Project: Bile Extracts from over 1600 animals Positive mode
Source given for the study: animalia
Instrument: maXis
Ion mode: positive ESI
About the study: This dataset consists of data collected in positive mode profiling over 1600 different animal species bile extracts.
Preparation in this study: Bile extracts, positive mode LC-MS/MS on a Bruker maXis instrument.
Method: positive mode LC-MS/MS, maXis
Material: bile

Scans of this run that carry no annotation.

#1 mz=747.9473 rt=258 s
33-100% at m/z 462.266; 480.277.
8-33% at m/z 446.288; 463.271; 498.287; 337.252; 428.277; 335.237; 464.279; 410.269; 481.281; 447.292.
0-8% at m/z 499.290; 516.299; 429.283; 482.276; 338.256; 411.272.

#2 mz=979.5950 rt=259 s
33-100% at m/z 462.266; 463.270; 480.276.
8-33% at m/z 446.291; 498.287; 337.252; 464.292; 428.278; 481.281.
0-8% at m/z 447.292; 335.238; 410.265; 499.291; 516.297; 338.254; 429.286; 465.294; 482.278.

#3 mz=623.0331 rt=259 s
33-100% at m/z 540.006; 623.032; 477.990; 558.018.
8-33% at m/z 393.971; 455.988; 475.993; 415.972; 413.976; 541.009; 331.953; 351.961.
0-8% at m/z 289.941; 457.984; 269.939; 353.954; 478.994; 395.966.

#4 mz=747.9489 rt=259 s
33-100% at m/z 462.269; 480.279.
8-33% at m/z 337.254; 463.271; 446.271; 498.289; 428.285; 554.246; 464.275; 335.237; 421.228; 516.293; 499.294; 447.286; 463.235; 410.267; 338.261.
0-8% at m/z 227.142.

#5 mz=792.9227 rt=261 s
33-100% at m/z 462.263; 538.285.
8-33% at m/z 480.276; 463.272; 498.281; 500.215; 337.248; 554.250; 184.070; 560.266; 486.263.
0-8% at m/z 499.279; 338.250; 464.264; 539.291; 516.289; 502.261; 319.238.

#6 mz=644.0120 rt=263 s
33-100% at m/z 554.249.
8-33% at m/z 555.250; 337.249; 394.265; 555.190; 255.068.
0-8% at m/z 198.044; 556.242; 572.265; 644.017; 365.141; 395.274; 319.240; 412.296; 573.257; 225.165; 202.169; 175.131.

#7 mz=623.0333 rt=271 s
33-100% at m/z 540.006; 623.031; 477.990.
8-33% at m/z 558.018; 393.969; 475.992; 455.990; 413.976; 415.971; 331.953; 351.962; 541.003; 289.939.
0-8% at m/z 457.987; 478.991; 333.944; 291.935; 125.993.

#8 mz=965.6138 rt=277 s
33-100% at m/z 412.283; 430.293.
8-33% at m/z 413.286; 466.313; 448.303; 464.280; 431.297; 337.251.
0-8% at m/z 467.318; 449.307; 465.284; 338.255; 414.289; 482.290; 319.241; 432.298; 500.302.

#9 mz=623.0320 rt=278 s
33-100% at m/z 623.031; 540.006; 477.989.
8-33% at m/z 558.015; 475.995; 393.970; 455.988; 413.977; 415.972; 541.010; 331.953.
0-8% at m/z 351.959; 289.942; 457.981; 353.956; 478.982; 395.963; 290.928.

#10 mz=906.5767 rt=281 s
33-100% at m/z 464.281.
8-33% at m/z 465.284; 482.293; 500.302; 466.281.
0-8% at m/z 339.265; 483.295; 501.312.

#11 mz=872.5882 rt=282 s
33-100% at m/z 412.283; 430.291.
8-33% at m/z 337.251; 413.287; 431.303; 448.303.
0-8% at m/z 466.308; 412.191; 338.252; 449.301; 158.082; 414.292; 448.244; 319.238; 227.143; 467.320; 213.166; 464.282.

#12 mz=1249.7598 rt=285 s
33-100% at m/z 500.304; 464.282; 482.292; 999.604.
8-33% at m/z 501.303; 1000.612; 465.283; 1001.612; 466.302; 483.299; 502.301.
0-8% at m/z 1037.566; 522.283; 430.294; 1038.555; 1002.615; 448.306; 965.623.

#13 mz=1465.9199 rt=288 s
33-100% at m/z 466.315; 500.303; 965.616; 966.619.
8-33% at m/z 482.293; 467.320; 501.306; 464.281; 430.295; 448.303; 999.606; 967.623; 1000.602; 412.281; 483.301; 449.310.
0-8% at m/z 468.317; 431.297.

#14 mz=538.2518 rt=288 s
33-100% at m/z 184.074; 538.250.
8-33% at m/z 520.237; 502.233.
0-8% at m/z 185.076; 125.000; 521.236; 503.233; 484.240.

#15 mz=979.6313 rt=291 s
33-100% at m/z 426.299; 502.312; 444.309; 480.329.
8-33% at m/z 427.301; 462.320; 503.316; 445.312; 337.251; 481.334; 464.282.
0-8% at m/z 463.323; 338.255; 319.239; 428.305; 412.284; 482.333; 446.315.

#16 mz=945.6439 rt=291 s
33-100% at m/z 426.299; 444.310; 427.301.
8-33% at m/z 412.282; 337.251; 430.294; 466.315; 480.334; 445.313; 462.321; 448.304; 502.319; 413.286.
0-8% at m/z 338.256; 428.292; 319.240; 431.300; 481.335.

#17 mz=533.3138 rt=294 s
33-100% at m/z 184.073.
8-33% at m/z 399.323; 104.106; 518.325; 381.315.
0-8% at m/z 400.324; 124.998; 382.317; 253.198; 213.166; 363.304; 159.117; 258.110; 479.285; 417.340; 500.315.

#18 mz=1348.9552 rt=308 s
33-100% at m/z 450.319; 414.298.
8-33% at m/z 432.309; 451.323; 899.636; 415.302; 433.313; 900.639.
0-8% at m/z 452.327; 901.642.

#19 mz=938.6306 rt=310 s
33-100% at m/z 488.296; 472.302; 489.309.
8-33% at m/z 473.307; 490.315; 414.297.
0-8% at m/z 295.228; 415.297; 413.303; 471.265; 474.314; 488.174; 412.285; 506.277; 494.287; 433.321; 432.318; 471.315.

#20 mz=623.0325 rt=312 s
33-100% at m/z 623.032; 540.006; 477.989; 558.021.
8-33% at m/z 455.987; 393.968; 475.995; 331.952; 413.978; 541.008; 415.968; 351.961; 289.943.
0-8% at m/z 478.982; 457.983; 559.016; 287.950; 416.956.

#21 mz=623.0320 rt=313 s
33-100% at m/z 540.006; 623.033; 477.987; 558.016.
8-33% at m/z 475.990; 393.970; 455.985; 413.978; 331.953; 415.970; 541.008; 351.956.
0-8% at m/z 289.943; 457.985; 269.935; 353.954; 478.979; 329.958.

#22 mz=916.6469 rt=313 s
33-100% at m/z 414.298.
8-33% at m/z 415.301; 432.310; 450.319; 472.301; 412.285.
0-8% at m/z 433.313; 339.264; 430.293; 451.324; 413.286; 470.287; 416.308; 321.258; 448.302; 431.298; 337.251.

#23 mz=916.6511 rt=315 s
33-100% at m/z 414.299.
8-33% at m/z 472.301; 415.302; 432.308; 412.285; 450.318; 430.296.
0-8% at m/z 339.268; 413.287; 416.309; 431.299; 433.312; 451.327; 337.254; 321.256; 466.312; 448.300.

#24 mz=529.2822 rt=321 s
33-100% at m/z 271.204; 253.194.
8-33% at m/z 272.209; 145.100; 289.215.
0-8% at m/z 254.199; 147.117; 159.116; 171.117; 107.085; 146.106; 143.083; 290.215; 273.211; 529.276; 113.060; 157.100.

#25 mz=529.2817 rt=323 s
33-100% at m/z 271.205; 253.194.
8-33% at m/z 272.209; 145.102; 289.215; 254.197; 147.117; 159.116.
0-8% at m/z 107.087; 171.117; 273.211; 143.087; 157.100; 529.276; 413.307; 146.104; 113.058; 223.058.

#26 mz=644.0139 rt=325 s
33-100% at m/z 467.352; 555.264; 201.167; 573.286; 469.270; 554.248; 184.078; 468.340; 573.245.
8-33% at m/z 555.298; 189.161; 556.276; 217.031; 467.267; 437.177; 187.144; 641.339; 282.282.

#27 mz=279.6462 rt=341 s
33-100% at m/z 184.072; 240.097.
8-33% at m/z 125.000; 181.024; 149.019; 216.975; 228.976; 104.104.
0-8% at m/z 240.035; 185.080; 241.097; 190.963; 258.042; 112.993; 150.038; 198.970; 247.166; 131.003.

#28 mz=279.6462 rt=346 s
33-100% at m/z 184.072.
8-33% at m/z 104.106; 216.978; 228.978; 149.014; 240.097; 190.965; 167.024; 125.000.
0-8% at m/z 185.078; 246.988; 131.001; 181.023; 198.967; 112.990; 169.047; 244.019; 210.969.

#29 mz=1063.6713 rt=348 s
33-100% at m/z 544.341; 520.337; 184.072; 104.107; 518.319; 545.337.
8-33% at m/z 542.323; 566.314; 521.345; 519.323; 543.325; 507.248; 567.330; 568.333; 483.252; 1063.669; 459.249; 544.250.

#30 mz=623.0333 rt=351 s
33-100% at m/z 623.032; 540.007; 477.987.
8-33% at m/z 558.016; 393.971; 475.986; 455.990; 541.007; 413.974; 415.971; 331.953; 351.956.
0-8% at m/z 478.981; 333.950; 290.929; 395.958; 287.950; 289.939.

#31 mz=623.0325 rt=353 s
33-100% at m/z 623.030; 540.003; 477.989.
8-33% at m/z 558.018; 455.985; 475.993; 393.973; 415.973; 413.978; 331.951; 541.011; 351.963; 287.943; 457.983; 373.966.
0-8% at m/z 478.999; 125.991; 478.972.

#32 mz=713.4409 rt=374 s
33-100% at m/z 713.442.
8-33% at m/z 184.073.
0-8% at m/z 575.484; 350.244; 389.224; 421.239; 337.109; 422.227; 711.340; 277.211; 213.971; 388.218; 259.055; 279.163; 483.237; 399.253; 551.483; 109.104.

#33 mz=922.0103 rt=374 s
33-100% at m/z 922.018.
8-33% at m/z 184.070.
0-8% at m/z 509.321; 337.268; 421.230; 509.286; 301.144; 510.340; 510.291; 472.302; 287.182; 567.223; 666.641; 532.353; 494.272; 305.232; 141.025; 510.258.

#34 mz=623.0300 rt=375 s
33-100% at m/z 540.007; 623.034; 477.986.
8-33% at m/z 558.020; 475.993; 393.972; 415.969; 455.980; 413.971; 331.951; 541.009; 289.940; 457.990.
0-8% at m/z 351.954; 333.947; 184.074; 287.941; 204.976.

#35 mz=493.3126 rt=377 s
33-100% at m/z 184.073; 493.313.
8-33% at m/z 104.108.
0-8% at m/z 124.999; 127.035; 478.342; 104.084; 126.003; 171.059; 258.114; 279.215.

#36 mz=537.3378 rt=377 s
33-100% at m/z 537.339; 184.074.
0-8% at m/z 104.106; 148.006; 107.089; 199.095; 258.108; 185.077; 161.105; 188.061; 112.041; 317.265; 461.207; 146.983; 355.235; 125.003; 224.104; 127.035.

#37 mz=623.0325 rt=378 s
33-100% at m/z 540.005; 623.033; 477.988; 558.019.
8-33% at m/z 475.990; 393.973; 455.990; 331.955; 415.971; 541.010; 413.976; 289.943; 457.983; 351.959.
0-8% at m/z 184.073; 333.947; 395.965; 291.938.

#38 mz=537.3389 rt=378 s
33-100% at m/z 537.337; 184.074.
0-8% at m/z 104.105; 146.984; 487.282; 140.065; 339.283; 258.109; 100.115; 341.298; 148.001; 199.098; 342.283; 425.215; 185.070; 124.996; 198.090; 495.348.

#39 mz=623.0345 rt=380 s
33-100% at m/z 623.032; 540.003; 477.988; 558.019.
8-33% at m/z 393.970; 475.991; 455.990; 415.964; 413.973; 541.010; 331.953; 351.958.
0-8% at m/z 289.943; 457.976; 353.952; 269.933; 329.956; 287.947.

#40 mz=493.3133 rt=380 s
33-100% at m/z 184.074; 493.315.
8-33% at m/z 104.108.
0-8% at m/z 313.257; 258.112; 125.001; 95.087; 184.020; 185.127; 127.038; 171.049; 240.084; 381.189; 213.145; 235.196; 473.300; 133.086; 455.312.

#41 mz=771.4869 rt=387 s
33-100% at m/z 771.487.
0-8% at m/z 184.072.

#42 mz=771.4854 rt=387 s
33-100% at m/z 771.487.
0-8% at m/z 184.074.

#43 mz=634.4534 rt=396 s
33-100% at m/z 184.074; 291.230; 247.203; 133.087.
8-33% at m/z 177.116; 165.093; 292.229; 149.094; 248.205; 147.078; 163.110; 121.064.
0-8% at m/z 135.074; 273.211; 121.032; 167.108; 221.135; 209.110.

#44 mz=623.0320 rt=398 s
33-100% at m/z 540.006; 623.034.
8-33% at m/z 558.019; 475.995; 477.988; 455.987; 393.971; 413.982; 331.953; 415.976; 289.945; 541.007; 457.981; 351.960.
0-8% at m/z 478.986; 333.958; 290.926; 559.026.

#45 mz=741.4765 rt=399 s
33-100% at m/z 741.476.
8-33% at m/z 184.073.
0-8% at m/z 421.226; 601.524; 603.538; 601.479; 422.242; 146.982; 341.260; 599.491; 306.234; 306.280; 185.076.

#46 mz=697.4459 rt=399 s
33-100% at m/z 697.451.
0-8% at m/z 184.073; 421.229; 365.129; 422.240; 366.130; 315.175; 146.979.

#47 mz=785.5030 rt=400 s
33-100% at m/z 184.073; 785.501.
0-8% at m/z 185.075; 146.981; 599.503.

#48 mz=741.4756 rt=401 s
33-100% at m/z 741.477.
8-33% at m/z 184.073.
0-8% at m/z 421.233; 601.508; 185.078; 599.500; 313.275; 603.526; 321.149; 641.342; 165.084; 305.248; 161.139.

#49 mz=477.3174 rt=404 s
33-100% at m/z 477.317.
0-8% at m/z 337.161; 199.093; 338.171; 184.076; 215.098; 188.064; 377.195; 127.036; 171.065; 378.200; 171.047; 177.175; 215.074; 178.168.

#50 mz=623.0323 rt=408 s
33-100% at m/z 540.007; 623.029; 477.992; 558.014.
8-33% at m/z 475.995; 393.969; 455.984; 415.968; 413.973; 351.958; 541.012; 331.954; 457.987; 478.987.
0-8% at m/z 289.949; 274.939; 333.235; 353.962.

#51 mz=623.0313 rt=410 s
33-100% at m/z 623.034; 540.004; 558.017; 477.991.
8-33% at m/z 393.968; 455.983; 475.995; 415.973; 333.239; 413.974; 351.958; 331.958; 619.436; 541.003; 620.445; 457.981; 478.986; 289.939.

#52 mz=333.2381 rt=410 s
33-100% at m/z 333.237.
0-8% at m/z 149.061; 233.182; 255.089; 331.114; 232.174; 115.011; 175.143; 139.012; 143.067; 173.095; 255.191.

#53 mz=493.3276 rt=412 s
33-100% at m/z 493.324; 184.073.
0-8% at m/z 104.108; 124.997; 191.187; 138.067; 357.254; 393.277; 433.192; 187.073; 368.946; 135.000; 177.149; 282.224; 259.035; 313.268; 187.136; 136.007.

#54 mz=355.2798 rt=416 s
33-100% at m/z 355.279.
8-33% at m/z 184.074.
0-8% at m/z 95.085; 147.115; 265.275; 173.077; 151.082; 111.118; 105.067; 125.066; 304.163; 353.224; 237.252; 115.039; 150.833; 235.102; 119.048.

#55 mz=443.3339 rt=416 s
33-100% at m/z 443.333.
8-33% at m/z 187.144; 201.163; 177.165.
0-8% at m/z 119.085; 159.119; 173.133; 175.149; 233.156; 147.116; 145.102; 229.196; 247.165; 203.183; 161.135; 189.164; 121.098; 178.168.

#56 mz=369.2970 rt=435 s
33-100% at m/z 369.294.
0-8% at m/z 98.986; 270.190; 129.104; 197.126; 117.069.

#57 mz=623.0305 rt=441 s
33-100% at m/z 540.006; 623.030; 477.986.
8-33% at m/z 558.016; 393.970; 475.996; 455.987; 541.009; 415.967; 413.976; 331.953; 351.959.
0-8% at m/z 559.011; 395.962; 309.955; 247.936; 415.932; 289.937.

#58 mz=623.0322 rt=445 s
33-100% at m/z 540.005; 623.031; 477.989; 558.023.
8-33% at m/z 475.992; 393.967; 413.978; 415.974; 455.981; 541.007; 331.953; 559.009; 351.953; 289.939.
0-8% at m/z 184.074; 457.982; 478.972; 245.939.

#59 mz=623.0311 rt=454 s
33-100% at m/z 623.033; 540.006; 477.985; 558.018.
8-33% at m/z 455.987; 475.997; 393.968; 413.978; 331.948; 415.964; 541.009; 351.952; 289.951; 290.929.
0-8% at m/z 309.953; 478.983; 539.889; 477.920.

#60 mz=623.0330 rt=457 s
33-100% at m/z 540.005; 623.032; 477.987.
8-33% at m/z 558.016; 475.988; 393.972; 455.979; 413.983; 541.007; 415.973; 351.957; 621.445; 457.993; 331.961; 559.010; 416.967; 204.974; 292.920.

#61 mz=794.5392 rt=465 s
33-100% at m/z 184.073.
8-33% at m/z 611.462; 146.980; 651.533; 735.449; 185.076.
0-8% at m/z 612.468; 652.526; 621.480; 736.449; 186.079; 780.550; 341.300; 782.555; 599.498; 745.474.

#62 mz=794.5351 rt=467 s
33-100% at m/z 184.073.
8-33% at m/z 611.465; 146.981; 651.534; 735.461; 612.470; 652.539.
0-8% at m/z 185.075; 794.527; 736.464; 186.078; 653.539; 621.486; 164.992; 721.472.

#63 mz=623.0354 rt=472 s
33-100% at m/z 540.005; 623.035; 477.990; 558.012.
8-33% at m/z 393.969; 475.996; 415.970; 331.955; 541.009; 371.964; 413.969; 455.980; 351.953; 289.947; 353.952; 395.972.
0-8% at m/z 394.983; 455.937.

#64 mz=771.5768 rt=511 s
33-100% at m/z 184.073.
8-33% at m/z 760.585; 146.981.
0-8% at m/z 723.494; 185.076; 761.586; 599.500; 627.530; 756.553; 628.536; 724.493; 768.552; 757.565; 600.506.

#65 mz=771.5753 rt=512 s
33-100% at m/z 184.073.
8-33% at m/z 760.588; 146.981; 723.493.
0-8% at m/z 185.075; 599.503; 761.587; 627.530; 756.552; 724.494; 628.534; 768.550; 600.501; 577.521; 341.303.

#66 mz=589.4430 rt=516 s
33-100% at m/z 589.443.
0-8% at m/z 127.039; 463.307; 156.074; 111.042; 171.057; 188.064; 243.120; 464.303; 144.043; 405.160; 202.077.

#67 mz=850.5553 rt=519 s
33-100% at m/z 782.563; 146.981; 599.499; 783.574; 723.493.
8-33% at m/z 184.075; 724.502; 577.512; 600.493; 784.579; 578.520.
0-8% at m/z 725.500; 789.511; 723.385; 665.508; 601.507; 467.253; 185.074.

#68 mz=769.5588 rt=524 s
33-100% at m/z 184.074.
8-33% at m/z 760.585; 146.981; 723.495; 599.501.
0-8% at m/z 185.077; 761.582; 756.551; 724.503; 627.533; 600.508; 577.527; 164.008.

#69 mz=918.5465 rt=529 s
33-100% at m/z 782.564; 146.983; 783.575; 723.498.
8-33% at m/z 599.494; 784.577; 577.510; 724.508; 600.508; 578.504.
0-8% at m/z 916.600; 599.383; 599.423; 725.480; 164.994; 601.480; 783.401; 111.121.

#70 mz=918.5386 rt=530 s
33-100% at m/z 782.567; 146.980; 599.503; 723.491; 783.578.
8-33% at m/z 724.498; 578.521; 600.479; 600.511; 784.585; 577.515; 184.076.
0-8% at m/z 784.536; 783.447; 915.587; 916.629; 164.996; 848.586.

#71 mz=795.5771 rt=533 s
33-100% at m/z 184.072; 146.981; 782.567.
8-33% at m/z 783.574; 723.498; 625.511; 749.514; 599.497; 760.593.
0-8% at m/z 613.509; 577.516; 737.512; 724.502; 735.483; 784.573; 653.538; 611.491; 750.516.

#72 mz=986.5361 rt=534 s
33-100% at m/z 782.570; 783.572; 146.980; 723.481.
8-33% at m/z 599.508; 784.567; 724.498; 577.533; 783.480; 600.510; 782.400; 578.516.
0-8% at m/z 783.421; 725.470; 601.520; 184.071; 785.576; 187.015.

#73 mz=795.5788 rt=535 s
33-100% at m/z 184.073; 146.982.
8-33% at m/z 782.562; 783.574; 723.490; 749.511; 599.500; 625.514.
0-8% at m/z 724.501; 613.523; 185.075; 653.547; 577.521; 750.499; 737.502; 784.574; 760.597; 795.582.

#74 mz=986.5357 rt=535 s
33-100% at m/z 782.573; 783.578; 723.480.
8-33% at m/z 146.982; 599.506; 724.496; 184.075; 783.495; 850.557; 784.562.
0-8% at m/z 599.435; 723.402; 577.512; 600.506; 782.378; 782.421; 760.531; 723.331.
